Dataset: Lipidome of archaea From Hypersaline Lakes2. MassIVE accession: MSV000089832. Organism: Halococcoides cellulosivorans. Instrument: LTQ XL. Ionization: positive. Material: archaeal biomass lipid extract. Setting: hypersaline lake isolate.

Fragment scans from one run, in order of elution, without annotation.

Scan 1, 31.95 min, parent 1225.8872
325.167 97
373.202 186
443.426 337
444.400 164
535.004 126
605.038 78
605.992 63
697.044 61
721.566 999
722.732 242
859.063 189
860.279 69
882.737 144
883.797 263
929.161 67
930.085 107
1045.417 131
1224.024 458

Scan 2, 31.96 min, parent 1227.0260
1224.927 233
1227.013 999

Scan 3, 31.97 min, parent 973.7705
221.154 252
265.268 408
309.304 539
339.235 482
353.355 347
383.445 587
397.396 442
441.467 346
485.356 388
529.373 330
617.411 383
661.381 281
723.456 999
724.495 259
841.893 223
885.672 700
929.551 343
930.601 220

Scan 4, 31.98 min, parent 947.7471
221.147 315
265.239 605
309.236 761
313.316 691
353.331 493
357.286 999
397.315 451
441.215 433
485.331 431
529.508 295
551.521 237
573.469 280
639.495 306
683.523 239
723.491 950
815.690 321
859.585 616
903.663 698

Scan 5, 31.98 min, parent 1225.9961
325.189 89
373.171 193
374.137 67
443.422 265
444.473 182
535.015 183
578.935 60
605.237 72
720.479 115
721.605 999
722.808 229
858.713 92
859.539 114
883.166 269
884.006 184
930.205 75
1045.413 174
1223.991 775

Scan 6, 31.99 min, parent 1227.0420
1224.364 16
1224.984 315
1227.035 999

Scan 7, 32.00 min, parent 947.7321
221.147 316
265.032 455
309.167 700
313.327 817
353.228 636
357.354 787
397.300 584
441.363 303
485.329 444
529.412 441
573.472 300
617.392 395
723.524 999
724.596 241
815.685 277
859.541 852
903.713 558
904.733 280

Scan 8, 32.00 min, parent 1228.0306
722.889 46
723.735 105
1225.948 999
1228.038 429

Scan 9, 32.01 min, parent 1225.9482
949.707 999

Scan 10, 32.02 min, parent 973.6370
221.111 369
265.291 537
275.227 306
309.365 621
339.416 463
353.338 386
383.360 400
441.377 411
485.571 462
529.530 304
573.371 433
617.474 292
723.490 999
724.445 352
841.836 327
885.641 876
929.800 503
930.738 262

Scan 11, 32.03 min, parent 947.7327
221.200 400
265.233 438
267.253 212
309.257 696
313.381 842
353.328 477
357.248 748
397.422 376
441.397 337
485.417 607
617.537 216
639.505 220
723.382 999
724.405 269
815.606 237
859.657 678
903.738 641
904.795 249

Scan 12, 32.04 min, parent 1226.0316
373.161 122
374.376 40
443.462 182
444.424 136
534.970 90
605.268 42
719.504 43
720.519 93
721.696 543
722.787 172
859.084 92
860.238 61
883.030 129
883.887 129
930.171 72
931.077 41
1045.450 63
1224.047 999

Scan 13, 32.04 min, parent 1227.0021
1225.227 999

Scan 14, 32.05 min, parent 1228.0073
721.739 23
722.899 47
723.716 89
1225.968 999

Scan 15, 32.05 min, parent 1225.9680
1226.022 999

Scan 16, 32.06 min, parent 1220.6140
255.161 73
325.164 154
373.240 96
417.153 83
441.293 40
443.340 999
486.998 77
534.646 53
535.331 44
578.941 224
604.661 132
605.419 106
766.618 45
767.269 95
859.108 87
928.277 67
929.178 325
1218.013 55

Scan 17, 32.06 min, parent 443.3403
93.038 265
111.128 146
113.049 654
141.128 782
155.141 999
169.066 717
181.837 46
183.132 491
197.164 644
211.087 637
223.255 116
225.194 459
239.149 330
253.177 260
266.767 69
280.780 65
295.059 96
350.857 107

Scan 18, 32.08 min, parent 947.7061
221.187 278
265.204 505
309.252 641
353.166 429
357.319 839
397.335 409
441.340 475
485.406 293
529.387 312
573.373 391
577.146 213
595.556 357
723.557 999
724.555 225
841.597 225
859.770 608
903.622 845
904.716 354

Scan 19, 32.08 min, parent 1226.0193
325.124 30
373.422 50
443.402 140
444.443 88
534.779 45
606.162 34
719.784 40
721.026 99
721.757 287
722.787 102
859.309 53
882.831 50
883.520 84
884.363 41
929.124 45
930.163 41
1045.579 58
1224.065 999

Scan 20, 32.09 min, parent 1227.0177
1225.053 803
1227.018 999

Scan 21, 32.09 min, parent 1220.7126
255.213 95
325.105 180
373.213 122
417.051 101
441.319 54
443.416 999
486.880 119
534.924 75
579.070 221
603.293 46
604.297 58
605.146 202
767.189 143
859.161 106
927.153 50
928.193 50
929.175 399
1217.930 44

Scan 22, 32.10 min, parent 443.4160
93.096 728
97.070 117
99.033 183
111.132 141
125.146 72
141.048 295
155.109 999
195.128 72
197.111 537
211.111 632
225.238 529
239.247 306
253.268 430
267.184 352
280.776 148
293.068 112
295.267 205
369.347 107

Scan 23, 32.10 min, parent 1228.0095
722.853 32
723.726 71
1225.980 999

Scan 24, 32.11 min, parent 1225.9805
1226.074 999

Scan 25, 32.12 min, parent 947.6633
221.253 276
265.127 597
309.253 550
353.378 509
357.394 783
397.166 528
441.357 365
485.419 821
529.317 519
551.629 267
573.457 356
617.462 294
661.362 258
723.632 999
727.528 260
841.506 287
859.604 424
903.790 765

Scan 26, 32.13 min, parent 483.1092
133.091 143
177.148 154
199.142 132
221.247 306
229.756 257
251.784 142
265.130 153
273.714 104
313.315 128
319.892 93
341.958 269
357.250 149
370.947 999
371.981 81
385.963 95
459.359 83
460.796 82
474.302 291

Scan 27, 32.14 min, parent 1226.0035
325.024 10
373.151 16
443.310 37
444.378 23
721.018 37
721.734 70
722.710 22
858.930 16
860.180 12
883.385 24
884.503 12
1223.918 513
1226.010 999

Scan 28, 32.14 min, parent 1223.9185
949.643 11
1223.904 999

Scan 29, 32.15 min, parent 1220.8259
255.201 119
325.113 244
373.209 223
416.987 182
441.224 93
443.306 999
486.938 136
534.617 94
535.249 107
578.482 71
579.095 365
603.366 69
605.210 255
767.213 160
859.187 136
926.937 112
928.081 77
929.142 430

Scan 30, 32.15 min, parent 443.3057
113.150 532
127.138 531
153.027 287
155.184 792
169.140 849
189.217 67
197.183 999
211.212 884
212.246 50
225.113 637
225.824 49
239.250 292
253.044 469
267.278 269
281.024 247
295.182 79
350.881 157
425.328 248

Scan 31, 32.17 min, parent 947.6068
221.154 288
265.120 621
309.214 671
313.375 757
353.277 510
357.363 705
397.257 393
441.388 208
485.494 255
529.334 278
573.368 261
635.566 229
661.570 228
723.561 999
815.705 209
841.602 205
859.640 593
903.639 336

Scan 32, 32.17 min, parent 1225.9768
373.206 25
443.482 39
444.395 25
720.683 25
721.642 125
722.710 37
883.442 25
1044.832 21
1224.021 999

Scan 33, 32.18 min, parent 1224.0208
949.604 999

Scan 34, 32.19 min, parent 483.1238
133.102 72
177.194 72
221.245 191
229.788 162
243.177 98
265.306 97
273.805 71
309.209 47
319.974 87
341.946 169
357.270 84
362.427 999
370.951 531
385.857 59
439.238 45
459.370 72
460.846 55
474.496 183

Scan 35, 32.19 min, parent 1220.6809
255.182 338
325.140 479
373.279 502
417.049 285
441.323 231
442.796 200
443.443 999
486.969 180
534.335 145
535.110 295
579.093 826
603.336 161
605.144 288
623.689 145
766.988 172
859.103 445
927.201 201
929.241 409

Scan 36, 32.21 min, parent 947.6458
221.128 265
265.151 559
309.228 597
310.993 270
313.234 765
353.305 369
357.415 658
397.375 493
441.290 565
485.498 306
529.440 256
573.520 350
617.415 291
723.500 999
724.396 362
859.559 437
903.710 436
904.721 286

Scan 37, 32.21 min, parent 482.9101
133.172 157
177.189 112
199.126 122
207.762 92
221.212 303
229.734 238
243.294 151
251.773 143
265.238 154
313.390 161
319.790 76
341.970 302
357.388 132
370.897 999
386.121 73
459.459 117
460.825 89
474.358 246

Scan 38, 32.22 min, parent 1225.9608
373.228 23
443.516 38
444.483 30
721.624 90
722.783 29
883.429 33
1223.243 94
1224.077 999

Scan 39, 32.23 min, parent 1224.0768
1223.260 214
1223.966 999

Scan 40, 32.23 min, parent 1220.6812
255.046 266
325.028 434
373.276 465
417.065 372
441.283 282
443.397 999
486.878 182
534.344 126
535.023 290
579.017 790
580.148 106
603.387 193
605.140 274
696.963 137
715.869 100
859.101 358
926.640 124
929.177 391

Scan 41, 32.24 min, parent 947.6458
221.250 279
265.275 518
309.329 550
313.335 882
353.301 782
357.321 999
397.297 550
441.320 503
485.386 459
529.331 429
617.334 411
723.572 641
724.635 266
815.627 317
859.617 669
860.716 406
903.547 479
904.574 313

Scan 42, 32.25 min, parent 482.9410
133.130 171
177.117 138
221.155 351
229.780 317
251.820 197
265.200 221
273.765 139
309.189 78
313.348 146
320.049 125
341.810 255
357.294 187
370.953 999
385.965 93
439.051 120
459.303 141
461.202 123
474.442 364

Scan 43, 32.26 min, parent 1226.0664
443.383 26
444.404 20
721.616 66
722.594 22
1223.932 999

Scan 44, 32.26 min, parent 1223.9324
901.866 7
1223.940 999

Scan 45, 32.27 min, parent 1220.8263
255.192 341
325.081 450
373.218 565
417.184 343
441.162 248
443.419 999
486.844 239
535.007 348
579.026 895
580.188 187
603.244 222
604.969 268
697.251 144
767.036 144
859.161 335
927.043 204
928.237 162
929.158 312

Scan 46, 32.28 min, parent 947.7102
221.227 346
265.232 624
309.298 755
313.371 624
353.274 354
357.368 926
397.440 329
441.453 396
485.437 466
529.554 271
551.485 333
573.520 261
665.487 241
683.708 324
723.444 999
797.511 236
859.624 688
903.660 511

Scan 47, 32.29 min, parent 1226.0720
721.613 53
1224.041 999
1226.077 706

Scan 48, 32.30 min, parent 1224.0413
1223.890 999

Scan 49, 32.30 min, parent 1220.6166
255.041 276
325.049 441
373.182 466
417.058 387
441.277 288
443.416 660
486.948 150
535.073 352
579.024 999
580.122 189
602.846 104
603.455 192
605.016 117
697.153 219
859.306 354
927.441 149
929.137 298
1171.841 112

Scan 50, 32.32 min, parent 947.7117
221.246 503
265.097 638
309.264 596
313.287 726
353.363 467
357.232 999
397.284 723
441.436 305
485.425 450
529.376 349
573.533 258
617.485 416
723.538 925
727.779 216
797.149 176
859.665 706
903.774 406
904.730 279

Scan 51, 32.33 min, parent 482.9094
133.101 120
177.129 100
221.268 246
243.214 148
251.809 136
265.282 134
273.829 116
313.260 108
341.912 215
357.259 99
362.232 999
362.937 422
364.012 91
370.967 795
439.060 95
459.420 73
460.767 66
474.482 241

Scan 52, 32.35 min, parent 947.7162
221.158 336
265.225 563
309.294 746
313.346 662
353.296 761
357.381 871
397.284 518
441.324 366
485.220 520
529.312 531
573.387 310
617.515 314
683.581 295
723.505 999
724.590 334
815.579 283
859.610 550
903.673 681

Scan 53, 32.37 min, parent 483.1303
133.138 79
177.089 83
221.120 163
251.756 92
265.177 99
273.830 82
313.276 78
318.187 34
319.913 45
341.925 159
353.324 38
357.282 74
362.418 999
370.957 558
385.877 49
459.424 63
460.830 54
474.554 228

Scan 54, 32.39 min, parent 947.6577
265.318 471
309.234 373
313.369 708
353.320 350
357.370 999
397.303 387
441.243 384
485.418 428
529.290 342
573.369 411
595.509 184
617.281 193
639.647 178
683.659 178
723.458 877
859.651 351
860.758 178
903.651 684

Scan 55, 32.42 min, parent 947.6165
221.179 414
265.229 595
309.248 408
353.290 590
355.371 184
357.311 840
358.288 198
397.272 612
441.329 340
485.387 344
529.410 317
533.440 258
573.488 186
683.545 216
723.589 999
859.655 466
860.715 240
903.720 680

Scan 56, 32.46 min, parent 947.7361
221.152 344
265.208 376
309.181 498
311.298 228
313.249 544
353.314 545
357.395 923
397.262 470
441.407 372
485.340 316
529.442 397
617.310 268
723.449 999
724.568 235
841.469 235
859.606 460
860.715 257
903.648 573

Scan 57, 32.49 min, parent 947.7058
221.161 260
265.202 352
309.288 514
311.366 197
313.330 639
353.249 331
357.261 999
397.306 368
441.423 496
485.383 415
529.430 461
573.337 192
683.515 200
723.493 695
771.591 183
815.517 271
859.577 462
903.564 438

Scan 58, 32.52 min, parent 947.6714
221.252 513
265.235 526
309.292 713
313.256 748
353.417 591
357.308 668
397.333 643
441.313 412
485.281 438
529.329 404
573.272 338
595.473 275
617.374 347
723.537 999
724.642 279
859.568 617
903.632 410
904.704 346

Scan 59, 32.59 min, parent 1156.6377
325.075 31
373.266 46
487.014 39
653.539 999
814.055 27
815.127 141
977.204 131

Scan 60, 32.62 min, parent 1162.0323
653.606 146
654.621 657
655.657 720
656.615 288
815.743 116
817.240 121
979.120 132
979.789 133
980.464 128
1159.920 999

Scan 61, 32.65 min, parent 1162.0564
653.673 333
654.618 707
655.634 587
656.611 248
816.333 235
817.203 169
979.451 205
1159.943 999

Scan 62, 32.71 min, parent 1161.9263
653.627 295
654.670 552
655.699 606
656.657 144
816.256 95
817.328 143
978.561 72
979.583 140
1141.683 78
1159.958 999

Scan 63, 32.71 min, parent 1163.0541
1159.942 999
1161.087 524

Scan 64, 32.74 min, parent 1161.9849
653.745 201
654.660 455
655.603 554
656.541 208
815.216 72
816.222 106
817.253 110
978.727 132
979.659 86
1159.126 96
1159.861 999

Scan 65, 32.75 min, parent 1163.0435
1160.016 999
1161.282 911

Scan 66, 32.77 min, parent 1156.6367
373.266 72
486.885 25
535.154 22
653.546 999
814.154 26
815.172 141
859.102 42
976.303 22
977.188 103

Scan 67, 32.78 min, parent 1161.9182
653.596 215
654.658 463
655.627 426
656.579 138
816.082 106
817.175 135
979.250 151
1141.386 65
1159.930 999

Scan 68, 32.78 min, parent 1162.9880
1159.929 398
1161.204 333
1163.000 999

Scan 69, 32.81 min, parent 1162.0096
653.474 112
654.590 269
655.680 276
656.702 116
817.302 62
979.109 62
1159.950 999

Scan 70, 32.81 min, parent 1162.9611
1160.032 578
1161.266 524
1162.950 999

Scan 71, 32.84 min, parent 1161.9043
653.661 167
654.568 305
655.622 367
656.730 126
816.266 88
817.093 41
979.289 57
1141.415 39
1159.106 85
1160.040 999

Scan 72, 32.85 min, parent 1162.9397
1159.968 999
1161.130 683

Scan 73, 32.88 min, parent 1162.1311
653.464 74
654.621 143
655.545 166
656.585 75
816.396 40
817.182 38
1159.950 999

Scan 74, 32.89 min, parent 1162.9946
1159.994 693
1161.150 404
1163.002 999
